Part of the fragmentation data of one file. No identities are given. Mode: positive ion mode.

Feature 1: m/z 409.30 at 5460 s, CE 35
strong (>30%): 289.13
medium (5-30%): 294.26 318.83 334.84 348.45 349.28 390.14 391.29
weak (<5%): 229.21 287.96 290.14 333.97 347.41 351.29 385.79 400.23

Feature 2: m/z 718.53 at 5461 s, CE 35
strong (>30%): 353.07 450.20 460.52 467.22 468.43 484.84 485.46 575.53 588.46 626.15 700.70 702.11 705.40 709.87
medium (5-30%): 240.13 258.19 297.26 308.33 325.35 337.23 354.22 422.32 440.31 499.46 586.41 597.53 625.51 628.71 651.79 654.15 675.56 697.83 703.38 704.17 706.71 709.25

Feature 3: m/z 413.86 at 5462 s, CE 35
strong (>30%): 301.17 353.34 357.21 369.88 370.81 395.23 396.28
medium (5-30%): 221.98 256.23 278.81 293.15 296.53 320.60 324.14 326.40 336.95 337.92 339.43 341.13 342.30 344.04 349.20 351.90 354.32 357.99 366.81 367.81 375.76 384.68 385.72 387.70 393.45 398.10 404.89 409.02 413.94

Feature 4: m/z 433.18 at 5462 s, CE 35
strong (>30%): 388.18
medium (5-30%): 281.01 282.25 370.31
weak (<5%): 268.04

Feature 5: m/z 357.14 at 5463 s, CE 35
strong (>30%): 287.02 298.05 301.01 305.78 315.06 333.75 339.26 340.76 356.96
medium (5-30%): 230.06 245.13 269.07 284.83 285.85 292.96 296.53 301.80 304.63 313.11 315.98 317.19 327.20 328.42 329.34 330.22 331.00 331.88 334.81 336.61 338.59 342.14 342.99 346.13 347.88 348.72 351.97

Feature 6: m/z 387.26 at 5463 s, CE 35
strong (>30%): 126.86 263.05 265.13 281.10
medium (5-30%): 118.84 136.83 144.80 233.06 244.82 369.33
weak (<5%): 202.99 223.13 326.11 327.05 363.95 368.57

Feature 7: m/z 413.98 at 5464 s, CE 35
strong (>30%): 301.20 353.46 395.15 396.16
medium (5-30%): 293.46 294.18 298.05 325.28 326.28 328.70 336.99 339.84 349.23 350.17 352.41 354.41 357.96 369.24 370.05 370.98 375.75 385.28 387.77 390.12 398.74 403.83 413.75
weak (<5%): 188.96 207.02 286.46 296.83 323.97 341.02 372.13 397.07 404.53

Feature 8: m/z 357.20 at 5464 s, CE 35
strong (>30%): 285.08 286.91 296.65 300.86 303.59 339.01 347.66 356.95
medium (5-30%): 168.64 208.55 219.20 237.22 266.93 267.85 268.79 273.01 274.42 283.16 284.39 299.47 311.60 313.12 315.09 316.09 318.01 328.50 329.81 331.04 331.98 332.85 333.84 339.91 341.03 344.99 348.51 352.59

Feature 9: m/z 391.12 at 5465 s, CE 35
strong (>30%): 316.81 330.26 347.11 349.19 367.98 373.13 390.82
medium (5-30%): 206.04 264.11 265.06 267.07 270.92 276.90 281.09 284.22 308.72 316.18 331.29 333.18 334.13 335.43 340.68 347.85 357.18 362.36 363.04 364.90 366.99 372.28 374.17 379.81 380.94 381.76 382.42 385.70 388.49

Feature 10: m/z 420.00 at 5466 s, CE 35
strong (>30%): 365.60 401.34 402.28
medium (5-30%): 274.54 289.97 291.73 299.02 301.36 303.27 308.13 327.05 328.67 329.97 333.17 341.95 345.13 347.02 349.16 350.26 353.44 355.23 359.18 361.39 363.20 364.30 375.24 376.06 376.96 393.86 395.76 405.21 406.56 410.50 411.27 416.40 419.71

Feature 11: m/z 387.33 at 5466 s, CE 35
strong (>30%): 126.73 263.11 265.18 281.11
medium (5-30%): 118.88 136.96 144.87 203.01 232.93 244.98 369.35
weak (<5%): 184.90 214.84 223.12 368.61 387.00

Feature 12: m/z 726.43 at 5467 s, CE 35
strong (>30%): 564.16 575.57 616.26 708.31 712.77 715.07 717.07
medium (5-30%): 409.17 419.64 458.29 459.15 460.21 467.41 486.13 538.68 562.61 582.41 594.73 596.35 604.98 606.23 607.25 633.84 638.23 649.16 661.41 662.62 665.81 681.60 683.36 709.30 710.47 711.56 714.22 715.83 726.36

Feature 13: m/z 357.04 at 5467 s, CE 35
strong (>30%): 269.09 286.99 338.89 356.68
medium (5-30%): 132.73 170.95 200.35 229.96 267.08 268.12 280.98 283.07 284.89 286.28 288.97 292.40 296.61 297.64 300.87 305.44 312.73 313.83 314.82 323.79 328.99 330.35 330.95 332.00 332.98 333.91 340.88 342.44 344.08 346.79 347.76 351.78

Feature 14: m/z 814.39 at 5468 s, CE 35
strong (>30%): 430.76 447.52 457.19 512.42 531.79 539.72 578.56 596.29 635.49 647.34 669.18 702.46 706.60 750.18 753.73 772.05 781.85 794.03 794.74 795.69 796.35 797.31 800.89 806.03
medium (5-30%): 336.43 429.17 481.63 493.33 552.19 612.69 613.82 620.46 674.01 769.67 770.55 772.67

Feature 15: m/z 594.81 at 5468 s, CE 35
strong (>30%): 467.25 576.46 577.44 582.36
medium (5-30%): 354.98 356.05 378.50 394.96 407.55 415.89 418.13 422.97 451.06 468.24 474.29 482.27 503.65 515.01 525.56 530.64 532.10 533.31 534.23 535.12 550.42 551.76 552.72 553.90 558.53 575.69 578.53 579.46 580.22 581.53 583.87 586.41

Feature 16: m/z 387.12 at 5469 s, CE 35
strong (>30%): 118.74 126.76 263.12 265.12 281.05
medium (5-30%): 137.01 144.89 202.95 233.07 245.06 326.00 368.26 369.16
weak (<5%): 185.21 223.01 262.44 266.45 326.96 386.81

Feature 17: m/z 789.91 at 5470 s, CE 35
strong (>30%): 711.16 712.39 713.59 771.34 772.42 773.43 774.49 775.88 777.73
medium (5-30%): 439.58 447.21 473.24 494.52 547.74 597.75 638.26 654.20 656.23 660.35 669.11 671.44 674.72 677.37 698.91 700.95 714.93 716.16 717.01 717.92 719.99 721.74 745.02 746.06 769.82 778.86 783.67

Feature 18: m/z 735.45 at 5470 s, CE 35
strong (>30%): 428.36 541.49 605.04
medium (5-30%): 262.99 291.90 369.35 371.31 411.34 421.16 429.36 434.14 473.23 523.10 523.79 534.48 542.55 579.33 580.17 601.27 602.41 647.37 669.08 672.40 692.76 717.15 719.73 720.64
weak (<5%): 466.68 489.45 498.00 524.56 570.64 617.14 624.68 716.20 718.89

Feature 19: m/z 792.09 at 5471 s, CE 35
strong (>30%): 561.29 576.23 581.26 611.49 700.82 712.20 713.08 717.38 731.63 732.61 733.40 773.69 774.42 776.21 776.92 778.20 778.88 779.82
medium (5-30%): 388.48 403.91 440.76 528.47 547.66 597.84 607.55 642.60 672.84 705.08 710.51 711.30 718.22 727.51 728.13 771.93 783.17 791.75

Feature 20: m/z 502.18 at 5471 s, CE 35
strong (>30%): 296.01 381.91 441.92 483.62 484.47
medium (5-30%): 175.93 201.40 252.08 254.00 262.16 278.08 319.90 329.94 351.50 362.47 372.22 375.20 385.19 387.77 397.87 410.28 412.22 421.02 430.19 436.18 439.53 440.43 443.55 455.87 457.65 458.51 460.54 462.10 472.36 485.71 492.24

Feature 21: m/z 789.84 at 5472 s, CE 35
strong (>30%): 639.57 669.25 676.76 697.18 703.88 713.45 715.27 717.47 725.70 726.75 745.14 746.66 769.83 770.89 771.80 772.63 773.69 774.50 775.53 777.02 777.74 778.54
medium (5-30%): 534.03 566.34 593.94 622.29 661.07 671.99 679.84 710.17 710.96 719.03 727.54 730.24 780.77 783.70

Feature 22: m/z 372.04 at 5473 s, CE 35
strong (>30%): 301.64 353.75 362.96 371.76
medium (5-30%): 105.94 118.80 175.23 231.01 235.50 263.42 265.46 268.99 287.32 298.03 299.75 304.83 307.97 309.64 311.90 314.14 315.26 323.34 328.01 329.07 330.11 342.99 344.06 345.06 345.88 347.87 354.62 357.54 358.96 364.95 365.75 367.39

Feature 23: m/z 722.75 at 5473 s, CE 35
strong (>30%): 615.79 616.41 704.67
medium (5-30%): 294.83 408.80 467.44 468.29 485.37 575.34 587.22 601.30 610.74 629.04 629.99 634.97 646.29 659.59 663.30 677.92 679.25 679.99 681.11 703.74 705.45 709.18 710.96 712.90 713.61
weak (<5%): 588.45 602.13 638.89 642.51 654.48 657.79 660.79 711.69

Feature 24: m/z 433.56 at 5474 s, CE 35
strong (>30%): 373.41 388.10 416.36
medium (5-30%): 294.12 303.15 306.89 314.06 316.01 320.26 321.16 322.88 343.87 345.15 345.94 351.21 358.10 359.75 360.50 361.60 362.38 363.67 365.84 374.25 379.31 389.16 390.04 393.21 410.64 413.74 415.58 418.21 419.18 424.95 425.63 429.28 433.89

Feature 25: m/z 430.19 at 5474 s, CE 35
strong (>30%): 342.23 358.52 359.70 369.47 412.32
medium (5-30%): 234.05 259.15 272.86 288.95 302.74 319.11 341.15 344.34 348.05 355.86 363.19 366.13 368.12 370.25 371.67 374.36 385.19 386.31 387.23 388.12 388.94 390.00 402.16 404.05 406.80 411.54 413.41 415.71 420.27 421.35 429.81

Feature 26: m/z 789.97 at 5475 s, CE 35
strong (>30%): 721.23 771.53 772.39 776.32 777.56 778.29
medium (5-30%): 475.66 560.60 619.56 631.24 646.64 660.39 667.63 670.43 675.59 679.33 699.49 701.65 702.48 703.91 705.72 707.19 710.49 711.47 722.26 725.77 726.94 728.66 730.60 732.08 745.73 747.32 769.61 773.25 774.10 774.96

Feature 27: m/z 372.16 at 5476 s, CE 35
strong (>30%): 301.57 313.18 315.98 344.62 354.38 355.92 361.46 362.83 371.86
medium (5-30%): 158.86 226.18 245.02 245.86 250.56 257.87 268.09 283.94 298.05 299.45 300.10 302.42 303.89 311.90 314.08 314.90 321.52 328.11 328.96 329.97 347.82 348.94 353.49 358.35 359.25 360.46 365.35

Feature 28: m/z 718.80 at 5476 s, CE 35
strong (>30%): 353.18 460.51 467.28 468.35 485.43 575.38 626.03 705.61 709.75
medium (5-30%): 240.13 258.24 325.18 354.04 355.36 409.14 422.33 440.37 450.30 473.43 484.64 576.55 577.55 586.54 596.44 597.52 645.31 650.14 654.23 659.33 675.86 697.57 698.73 699.84 700.57 702.95 707.34

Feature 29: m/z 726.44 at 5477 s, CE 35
strong (>30%): 460.13 528.14 606.31 614.51 616.15 664.19 681.77 707.99 711.15 713.23 714.46
medium (5-30%): 352.05 353.03 422.44 425.98 439.04 440.29 441.25 468.15 485.57 498.10 501.01 502.00 527.18 560.89 575.38 576.15 632.93 633.79 643.55 652.14 655.83 665.63 708.82 710.53 712.19

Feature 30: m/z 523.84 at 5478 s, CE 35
strong (>30%): 403.24 452.23 479.50 480.65 505.39 506.28 507.62 515.56
medium (5-30%): 305.50 326.06 373.35 393.46 399.68 402.11 414.00 415.51 433.51 439.63 443.36 446.05 449.66 450.40 453.51 457.65 460.71 463.10 464.22 465.47 467.19 473.33 478.55 498.10 498.79 500.67 509.03 523.52

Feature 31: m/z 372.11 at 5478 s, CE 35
strong (>30%): 354.43 362.72 371.95
medium (5-30%): 106.01 253.85 283.97 288.02 297.68 299.95 300.89 301.88 306.03 310.24 311.97 313.44 316.09 319.10 320.92 322.59 327.23 328.38 329.22 329.94 332.88 333.98 337.08 344.17 345.18 347.91 349.05 349.67 353.32 355.14 364.72 365.63 369.61

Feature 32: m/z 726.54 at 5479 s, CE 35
strong (>30%): 240.15 406.84 575.47 580.73 604.88 605.97 613.53 614.88 616.02 633.59 658.25 682.17 682.88 708.01 708.71 710.22 711.30 712.14 713.24 714.03 714.78 717.17
medium (5-30%): 315.15 344.36 352.63 467.15 485.35 507.50 527.93 564.26 589.26 617.07 663.73 669.39 683.66 685.03

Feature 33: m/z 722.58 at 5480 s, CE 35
strong (>30%): 616.12
medium (5-30%): 408.64 630.06 658.18 660.61 679.82 702.56 703.68 704.60 706.64 708.49 710.83 713.00
weak (<5%): 294.79 352.73 446.08 460.44 467.68 485.19 524.04 575.45 588.53 590.77 612.27 629.11 643.09 645.99 652.97 655.88 677.28 709.68

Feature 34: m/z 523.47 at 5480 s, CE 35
strong (>30%): 505.46 523.72
medium (5-30%): 247.65 250.98 347.02 362.31 381.72 383.28 396.27 402.97 409.97 434.97 436.79 442.87 449.78 450.56 451.64 452.42 453.12 461.16 462.82 464.23 465.07 466.25 473.15 478.32 479.77 482.22 497.60 500.06 504.44 506.37 507.44 512.87 514.10 516.76

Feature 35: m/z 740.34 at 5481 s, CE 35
strong (>30%): 473.42 587.29 589.64 722.26 728.37
medium (5-30%): 310.35 428.30 472.65 526.62 571.27 575.78 580.69 585.53 588.40 602.54 620.00 628.57 629.59 645.90 646.53 653.48 657.38 658.18 664.72 666.40 669.81 671.62 679.91 700.38 719.81 720.91 723.12 724.06 726.42 727.33 730.69

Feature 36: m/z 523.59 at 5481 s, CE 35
strong (>30%): 402.54 462.94 479.17 497.29 505.26 506.29
medium (5-30%): 309.14 324.16 335.27 343.88 353.31 365.32 365.96 381.21 382.72 385.12 395.39 404.09 409.29 411.36 431.60 435.47 444.04 448.87 452.08 460.82 461.72 467.47 469.46 473.97 480.17 480.95 487.60 507.29 515.70 517.05

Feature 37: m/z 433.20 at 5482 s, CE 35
strong (>30%): 388.25
medium (5-30%): 251.89 265.02 268.01 281.12 282.03 313.43 320.77 322.87 353.77 361.08 361.83 362.78 367.63 372.88 379.86 389.21 406.70 407.75 412.62 414.63 415.30 416.45 418.26 419.04 421.19 424.91 432.86
weak (<5%): 267.27 291.04 334.22 342.68 343.88 363.83 421.85 423.57

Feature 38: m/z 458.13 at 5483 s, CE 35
strong (>30%): 281.51 372.17 407.55 414.95 438.45 440.31 448.51 457.80
medium (5-30%): 216.04 240.08 247.99 269.97 297.50 311.76 323.19 340.06 342.35 370.17 376.57 380.64 382.84 387.02 390.88 394.33 400.40 402.19 408.25 408.92 413.63 418.07 420.07 426.45 431.90 442.45 443.12 452.08

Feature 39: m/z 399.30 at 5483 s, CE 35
strong (>30%): 118.84 263.15 338.90 381.21
medium (5-30%): 204.93 245.12 251.79 253.09 262.49 265.13 268.99 272.92 276.91 280.88 311.36 316.41 319.41 322.66 325.12 333.22 337.29 338.03 341.25 344.65 350.14 354.84 355.95 357.04 358.08 366.64 370.84 374.12 382.83 384.57 390.40 392.83

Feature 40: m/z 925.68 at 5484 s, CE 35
strong (>30%): 467.18 485.42 575.20 688.40 689.63 696.26 742.77 751.74 796.34 814.51 853.61 863.21 890.65 910.36 913.33 922.27
medium (5-30%): 274.12 336.20 440.37 444.02 468.30 497.12 573.21 607.58 737.56 764.50 774.55 777.66 785.81 804.45 851.31 857.59 858.53 868.78 907.78 914.90
